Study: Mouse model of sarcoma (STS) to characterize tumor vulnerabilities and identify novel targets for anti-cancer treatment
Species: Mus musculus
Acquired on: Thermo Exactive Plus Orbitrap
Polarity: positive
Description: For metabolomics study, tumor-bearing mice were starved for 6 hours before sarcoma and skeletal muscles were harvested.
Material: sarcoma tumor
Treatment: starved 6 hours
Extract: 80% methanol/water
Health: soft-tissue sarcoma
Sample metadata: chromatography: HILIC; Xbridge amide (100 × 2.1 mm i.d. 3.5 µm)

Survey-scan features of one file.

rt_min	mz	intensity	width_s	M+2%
2.75	388.254	2.4e5	7	-
2.75	506.361	1.9e5	6	-
2.75	286.181	1.7e5	9	-
2.75	709.073	1.7e5	9	-
2.75	327.202	1.4e5	7	-
2.75	501.055	1.4e5	5	-
2.75	526.314	1.2e5	7	-
2.75	448.051	1.2e5	9	-
2.75	240.072	9.1e4	8	-
2.75	190.054	8.0e4	15	-
2.75	719.059	7.4e4	7	-
2.75	509.380	6.6e4	6	-
2.75	189.040	6.3e4	12	-
2.75	552.061	5.9e4	5	-
2.75	98.975	5.7e4	15	-
2.75	523.333	5.5e4	5	-
2.75	442.059	5.4e4	6	-
2.75	554.058	4.3e4	6	-
2.75	725.397	4.1e4	15	-
2.75	181.038	4.0e4	6	-
2.75	450.048	3.6e4	8	-
2.75	503.052	3.5e4	6	-
2.75	296.145	3.0e4	261	-
2.75	115.039	3.0e4	7	-
2.77	338.051	2.1e5	9	-
2.77	151.097	2.0e5	9	-
2.77	432.281	1.3e5	8	-
2.77	461.411	5.2e4	17	-
2.77	189.106	4.8e4	5	-
2.77	283.050	4.7e4	12	-
2.77	395.048	3.9e4	6	-
2.77	456.405	3.7e4	13	-
2.77	435.395	3.7e4	11	-
2.77	504.345	3.4e4	11	-
2.77	287.044	3.3e4	8	-
2.77	389.057	3.3e4	6	-
2.77	168.123	2.9e4	6	-
2.77	168.033	2.3e4	7	-
2.77	157.013	2.3e4	8	-
2.79	79.021	1.2e5	11	-
2.79	358.296	8.1e4	6	-
2.79	189.124	4.5e4	8	-
2.79	151.006	4.1e4	6	-
2.79	714.065	2.7e4	6	-
2.79	230.187	2.5e4	5	-
2.79	209.165	2.2e4	6	-
2.81	176.038	3.7e5	13	-
2.81	528.309	1.4e5	8	-
2.81	185.129	1.2e5	8	-
2.81	106.032	1.0e5	12	-
2.81	240.232	9.4e4	6	-
2.81	476.307	5.9e4	8	-
2.81	530.326	4.8e4	7	-
2.81	361.274	4.0e4	10	-
2.81	492.345	3.1e4	5	-
2.81	566.345	3.0e4	13	-
2.81	490.330	2.7e4	5	-
2.81	175.108	2.6e4	7	-
2.81	826.539	2.5e4	7	-
2.81	126.091	2.4e4	7	-
2.81	280.264	2.4e4	36	-
2.83	121.040	3.4e5	13	-
2.83	139.050	2.9e5	15	-
2.83	548.276	6.6e4	5	-
2.83	486.296	6.5e4	6	-
2.83	264.233	3.2e4	19	-
2.83	357.218	2.9e4	8	-
2.83	820.549	2.8e4	24	-
2.83	538.314	2.7e4	5	-
2.83	234.134	2.3e4	11	-
2.83	279.171	2.3e4	11	-
2.85	462.299	2.7e5	7	-
2.85	548.373	1.9e5	12	-
2.85	302.215	1.5e5	7	-
2.85	550.388	1.4e5	11	-
2.85	364.191	1.3e5	13	-
2.85	452.313	1.3e5	7	-
2.85	583.325	1.2e5	15	-
2.85	366.264	8.2e4	6	-
2.85	601.335	7.8e4	15	-
2.85	356.280	7.4e4	7	-
2.85	470.385	5.0e4	9	-
2.85	279.252	4.0e4	18	-
2.85	564.359	3.5e4	5	-
2.87	250.094	1.4e5	8	-
2.87	488.313	4.7e4	7	-
2.87	329.230	2.6e4	12	-
2.87	536.371	2.6e4	13	-
2.87	156.158	2.4e4	11	-
2.89	86.096	4.4e5	13	-
2.89	288.290	1.9e5	13	-
2.89	460.280	1.1e5	6	-
2.89	468.369	5.5e4	7	-
2.89	394.301	3.0e4	9	-
2.89	170.118	2.7e4	13	-
2.91	546.355	5.2e5	17	-
2.91	127.050	4.6e5	9	-
2.91	278.248	2.1e5	18	-
2.91	131.092	9.1e4	9	-
2.91	131.342	2.8e4	6	-
2.91	130.588	2.6e4	7	-
2.93	538.387	2.1e5	11	-
2.93	444.370	1.8e5	8	-
2.93	542.323	1.7e5	13	-
2.93	774.564	8.5e4	20	-
2.93	702.214	6.2e4	15	-
2.93	185.077	4.6e4	17	-
2.93	292.264	4.1e4	18	-
2.93	384.384	3.6e4	21	-
2.93	553.406	3.5e4	11	-
2.93	182.031	3.3e4	15	-
2.93	306.280	3.1e4	11	-
2.93	578.417	2.2e4	7	-
2.95	562.327	6.8e4	13	-
2.95	414.216	4.4e4	36	-
2.95	81.034	2.9e4	6	-
2.95	130.084	2.4e4	14	-
2.97	136.039	1.8e5	5	-
2.97	125.000	1.3e5	15	-
2.97	508.341	1.2e5	8	-
2.97	478.329	9.6e4	12	-
2.97	104.071	6.5e4	18	-
2.97	340.249	6.0e4	11	-
2.97	507.363	3.6e4	11	-
2.97	219.116	3.2e4	6	-
2.97	150.027	2.8e4	93	-
2.99	388.227	2.4e5	13	-
2.99	124.084	1.6e5	8	-
2.99	552.403	1.2e5	11	-
2.99	438.321	6.9e4	12	-
2.99	124.335	5.2e4	8	-
2.99	142.098	4.5e4	12	-
2.99	130.086	4.1e4	32	-
2.99	71.071	3.6e4	6	-
2.99	704.212	3.4e4	14	-
2.99	265.080	3.0e4	9	-
2.99	495.982	2.6e4	6	-
2.99	236.150	2.5e4	21	-
2.99	128.054	2.4e4	11	-
2.99	496.708	2.4e4	6	-
3.01	534.296	1.8e5	11	-
3.01	703.214	3.8e4	20	-
3.01	215.158	2.4e4	70	-
3.01	158.097	2.4e4	52	-
3.03	334.177	6.9e4	12	-
3.03	341.305	3.7e4	23	-
3.03	170.013	3.5e4	13	-
3.04	510.393	1.7e5	11	-
3.04	802.538	1.2e5	20	-
3.04	504.307	6.7e4	10	-
3.04	316.321	5.1e4	17	-
3.04	276.200	4.8e4	9	-
3.04	752.522	4.7e4	22	-
3.04	516.307	4.2e4	7	-
3.04	773.552	3.0e4	17	-
3.04	799.569	2.8e4	16	-
3.06	416.338	5.1e5	9	4
3.06	478.294	2.7e5	16	-
3.06	570.342	5.7e4	13	-
3.06	213.091	4.5e4	13	-
3.06	282.111	3.9e4	10	-
3.06	492.309	3.1e4	6	-
3.09	136.040	4.5e5	9	-
3.09	151.062	1.1e5	10	-
3.09	220.114	4.4e4	11	-
3.09	504.343	3.7e4	7	-
3.09	108.044	3.4e4	7	-
3.11	828.554	4.5e5	16	-
3.11	468.309	3.4e5	7	-
3.11	175.048	1.6e5	9	-
3.11	786.507	1.1e5	16	-
3.11	476.276	9.6e4	8	-
3.11	183.113	9.2e4	12	-
3.11	560.335	8.7e4	14	-
3.11	483.647	8.2e4	23	-
3.11	772.549	6.6e4	18	-
3.11	120.066	6.4e4	12	-
3.11	798.564	5.3e4	35	-
3.11	487.427	5.0e4	14	-
3.11	725.469	4.9e4	19	-
3.11	271.075	4.8e4	14	-
3.11	663.454	4.5e4	36	-
3.11	204.123	4.4e4	25	-
3.11	195.062	4.4e4	12	-
3.11	363.238	4.0e4	20	-
3.11	436.283	3.6e4	10	-
3.11	313.274	3.5e4	13	-
3.11	524.278	3.5e4	13	-
3.11	328.249	3.5e4	11	-
3.11	102.055	3.3e4	29	-
3.11	211.039	3.1e4	14	-
3.11	538.424	2.9e4	10	-
3.11	680.481	2.9e4	16	-
3.11	606.450	2.6e4	11	-
3.11	411.432	2.6e4	12	-
3.13	88.076	5.1e5	90	-
3.13	274.184	1.5e5	8	-
3.13	584.335	9.4e4	13	-
3.13	247.043	8.9e4	14	-
3.13	245.186	6.9e4	18	-
3.13	468.345	5.7e4	9	-
3.13	188.023	5.5e4	17	-
3.13	580.434	5.3e4	14	-
3.13	878.570	3.6e4	18	-
3.13	111.067	3.5e4	50	-
3.13	160.097	3.0e4	28	-
3.13	382.245	2.8e4	10	-
3.13	143.082	2.7e4	17	-
3.13	127.087	2.2e4	20	-
3.15	452.278	4.1e4	9	-
3.17	412.306	1.5e5	9	-
3.17	169.028	3.0e4	28	-
3.17	123.048	2.5e4	16	-
3.19	135.003	2.4e5	20	-
3.19	134.081	1.6e5	15	-
3.19	150.977	1.0e5	33	-
3.19	166.951	5.7e4	32	-
3.19	724.967	4.3e4	22	-
3.19	265.155	3.3e4	14	-
3.19	247.017	2.3e4	27	-
3.21	642.437	4.2e5	27	11
3.21	314.233	3.9e5	9	-
3.21	402.337	5.8e4	26	-
3.21	440.315	4.8e4	9	-
3.21	362.987	4.1e4	29	-
3.21	229.155	3.6e4	19	-
3.21	484.316	2.6e4	17	-
3.21	207.029	2.6e4	16	-
3.21	237.124	2.3e4	23	-
3.21	109.032	2.3e4	13	-
3.21	174.149	2.2e4	14	-
3.23	453.344	8.2e4	13	-
3.23	671.472	7.4e4	18	-
3.23	340.358	6.5e4	28	-
3.23	89.394	4.4e4	7	-
3.23	220.130	3.3e4	10	-
3.23	295.166	2.9e4	19	-
3.23	180.102	2.6e4	23	-
3.26	182.049	7.6e4	24	-
3.26	540.367	4.6e4	9	-
3.28	388.306	1.9e5	8	-
3.28	113.035	1.5e5	13	-
3.28	214.038	7.9e4	12	-
3.28	249.051	7.5e4	17	-
3.28	233.073	6.6e4	17	22
3.28	812.523	5.0e4	22	-
3.28	381.189	3.4e4	12	-
3.28	663.367	3.3e4	18	-
3.30	386.291	1.9e5	12	-
3.30	670.469	1.7e5	18	-
3.30	258.074	1.3e5	16	-
3.30	461.211	1.2e5	9	-
3.30	220.114	1.0e5	8	-
3.30	625.410	7.8e4	22	-
3.30	119.035	4.8e4	13	-
3.30	215.043	4.7e4	10	-
3.30	647.392	3.7e4	12	-
3.30	111.046	3.0e4	10	-
3.30	98.024	2.7e4	13	-
3.30	81.034	2.3e4	12	-
3.32	121.072	4.8e5	14	-
3.32	147.077	5.2e4	18	-
3.37	89.506	3.5e4	10	-
3.37	273.049	3.2e4	9	-
3.39	312.217	3.2e4	13	-
3.41	384.275	1.0e5	9	-
3.43	778.539	2.3e5	36	-
3.43	854.570	1.8e5	24	-
3.43	89.394	1.5e5	13	-
3.43	675.544	8.8e4	22	12
3.43	150.059	6.9e4	19	-
3.43	826.536	6.8e4	30	-
3.43	536.336	4.5e4	21	-
3.43	838.538	4.3e4	22	-
3.43	512.335	4.2e4	10	-
3.43	89.393	4.2e4	17	-
3.43	717.555	2.7e4	21	-
3.43	813.526	2.6e4	23	-
3.45	701.560	4.3e5	20	-
3.45	762.507	1.5e5	24	-
3.45	92.284	8.6e4	13	-
3.45	92.396	3.7e4	6	-
3.47	244.166	5.5e4	20	-
3.47	729.527	2.9e4	46	-
3.49	89.394	1.6e5	13	-
3.49	86.060	1.0e5	40	-
3.49	437.411	7.0e4	31	-
3.52	89.506	5.8e4	14	-
3.52	81.045	4.1e4	20	-
3.52	248.168	3.9e4	9	-
3.52	463.426	3.7e4	34	-
3.54	86.839	3.4e4	10	-
3.54	99.055	2.9e4	18	-
3.56	159.113	4.5e5	16	-
3.56	231.171	1.3e5	10	-
3.56	161.092	8.1e4	15	-
3.56	144.066	8.0e4	22	-
3.56	239.106	4.7e4	27	-
3.56	113.071	2.4e4	32	-
3.56	172.097	2.4e4	59	-
3.56	165.051	2.3e4	13	-
3.58	754.538	4.8e5	27	-
3.58	92.285	2.3e5	13	-
3.58	86.727	1.3e5	15	-
3.58	92.396	9.4e4	19	-
3.58	728.523	7.0e4	40	-
3.58	442.417	3.1e4	25	-
3.58	142.035	2.9e4	13	-
3.58	87.613	2.7e4	23	-
3.58	342.239	2.2e4	37	-
3.60	100.076	1.5e5	20	-
3.60	852.551	1.0e5	16	-
3.60	98.975	4.7e4	16	-
3.60	200.092	3.4e4	33	-
3.60	140.002	2.9e4	11	-
3.60	868.526	2.8e4	28	-
3.62	201.053	1.3e5	32	-
3.64	202.108	4.7e5	13	-
3.64	184.097	2.1e5	13	-
3.64	98.984	2.0e5	22	-
3.64	155.011	1.9e5	10	-
3.64	360.275	1.3e5	10	-
3.64	90.055	9.3e4	15	-
3.64	330.060	7.1e4	18	-
3.64	95.060	3.1e4	16	-
3.66	130.050	3.7e5	10	-
3.66	121.040	2.0e5	15	-
3.66	253.119	1.4e5	13	-
3.66	223.108	1.1e5	14	-
3.66	219.098	1.1e5	15	-
3.66	84.045	8.6e4	19	-
3.66	89.618	7.7e4	9	-
3.66	213.016	7.4e4	15	-
3.66	249.029	5.9e4	11	-
3.66	181.064	5.7e4	10	-
3.66	153.999	5.4e4	11	-
3.66	292.035	5.3e4	9	-
3.66	164.995	5.2e4	10	-
3.66	120.081	5.2e4	18	-
3.66	225.091	4.9e4	11	-
3.66	140.048	4.8e4	10	-
3.66	93.045	4.5e4	15	-
3.66	134.027	4.5e4	41	-
3.66	311.128	4.0e4	14	-
3.66	113.000	3.8e4	15	-
3.66	267.134	3.7e4	9	-
3.66	114.055	3.6e4	20	-
3.66	127.016	3.4e4	18	-
3.66	162.076	3.2e4	11	-
3.66	249.127	2.7e4	10	-
3.66	262.038	2.5e4	11	-
3.66	274.092	2.4e4	16	-
3.66	289.049	2.4e4	15	-
3.66	148.061	2.3e4	15	-
3.66	158.081	2.3e4	31	-
3.66	132.066	2.1e4	44	-
3.68	137.027	6.6e4	10	-
3.68	217.155	3.6e4	11	-
3.68	294.145	3.4e4	14	-
3.68	608.466	3.2e4	25	-
3.68	187.037	2.6e4	14	-
3.68	112.059	2.4e4	67	-
3.68	206.102	2.2e4	20	-
3.70	202.155	3.6e4	24	-
3.70	231.080	3.0e4	14	-
3.70	119.016	2.5e4	11	-
3.70	192.050	2.4e4	13	-
3.73	384.290	1.5e5	9	-
3.73	704.524	1.2e5	24	-
3.73	358.259	6.9e4	13	-
3.73	339.232	6.0e4	9	-
3.73	280.129	4.7e4	16	-
3.73	359.104	4.5e4	20	-
3.73	84.172	3.4e4	6	-
3.75	738.507	2.9e4	42	-
3.77	689.560	2.6e5	23	11
3.77	86.728	1.9e5	13	-
3.77	233.150	1.3e5	15	-
3.77	86.839	7.2e4	17	-
3.77	189.087	3.7e4	17	-
3.77	283.129	2.6e4	15	-
3.77	166.050	2.6e4	28	-
3.79	792.554	2.7e5	27	-
3.79	286.202	8.1e4	18	-
3.79	856.584	7.0e4	37	-
3.79	81.170	4.9e4	9	-
3.79	405.274	4.5e4	31	-
3.79	86.726	4.3e4	17	-
3.79	697.366	3.4e4	32	-
3.79	742.538	3.3e4	41	-
3.79	669.334	3.2e4	58	-
3.79	153.041	3.0e4	13	-
3.79	287.107	2.4e4	17	-
3.79	263.139	2.3e4	24	-
3.79	81.282	2.2e4	15	-
3.79	237.124	2.1e4	10	-
3.81	203.139	1.2e5	14	-
3.81	227.070	8.9e4	13	-
3.81	210.115	5.7e4	11	-
3.81	144.982	5.1e4	33	-
